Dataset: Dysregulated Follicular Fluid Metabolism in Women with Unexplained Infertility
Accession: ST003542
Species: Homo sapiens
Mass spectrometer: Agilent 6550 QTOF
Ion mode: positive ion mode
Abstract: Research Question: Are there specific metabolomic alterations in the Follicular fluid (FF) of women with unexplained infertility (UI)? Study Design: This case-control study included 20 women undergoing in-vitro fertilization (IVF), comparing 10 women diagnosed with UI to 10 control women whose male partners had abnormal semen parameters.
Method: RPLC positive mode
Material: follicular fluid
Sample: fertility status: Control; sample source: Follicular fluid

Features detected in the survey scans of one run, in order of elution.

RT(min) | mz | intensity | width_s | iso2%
6.84 | 474.2794 | 3.3e4 | 34 | -
6.84 | 558.1024 | 3.0e4 | 16 | 49
6.84 | 295.1135 | 2.5e4 | 34 | -
6.84 | 397.1956 | 2.5e4 | 34 | -
6.88 | 286.1407 | 5.4e5 | 31 | -
6.88 | 433.2369 | 9.9e4 | 38 | -
6.88 | 281.1344 | 5.4e4 | 34 | -
6.88 | 453.1621 | 5.3e4 | 32 | -
6.88 | 358.2547 | 2.7e4 | 20 | -
6.88 | 846.4323 | 2.7e4 | 22 | 15
6.88 | 249.1811 | 2.5e4 | 29 | -
6.88 | 117.0683 | 2.2e4 | 51 | -
6.92 | 437.1890 | 4.7e5 | 34 | 4
6.92 | 564.3528 | 2.3e5 | 16 | 5
6.92 | 538.2927 | 1.1e5 | 12 | 32
6.92 | 569.3077 | 6.7e4 | 16 | -
6.92 | 512.2322 | 4.5e4 | 12 | 64
6.92 | 582.2411 | 3.8e4 | 12 | -
6.92 | 584.2395 | 3.6e4 | 12 | -
6.92 | 547.3258 | 2.9e4 | 13 | -
6.92 | 543.2474 | 2.1e4 | 12 | -
6.99 | 329.2076 | 7.9e4 | 25 | -
6.99 | 558.1794 | 5.9e4 | 13 | 25
6.99 | 115.0525 | 4.8e4 | 84 | -
6.99 | 556.1811 | 4.4e4 | 13 | -
6.99 | 272.2543 | 2.6e4 | 32 | -
6.99 | 592.3823 | 2.6e4 | 19 | -
7.03 | 139.1214 | 1.5e6 | 25 | -
7.03 | 602.1283 | 2.2e4 | 13 | -
7.10 | 456.1667 | 2.1e5 | 25 | 9
7.10 | 433.0906 | 9.4e4 | 25 | 9
7.10 | 411.1087 | 6.7e4 | 25 | 10
7.10 | 318.2959 | 5.7e4 | 25 | -
7.10 | 428.1350 | 4.4e4 | 25 | 11
7.10 | 365.0668 | 2.5e4 | 25 | -
7.14 | 317.2415 | 6.5e5 | 39 | 2
7.14 | 299.2326 | 6.6e4 | 39 | -
7.14 | 582.3181 | 6.1e4 | 13 | 33
7.14 | 388.9994 | 5.9e4 | 22 | 43
7.14 | 258.2755 | 4.1e4 | 28 | -
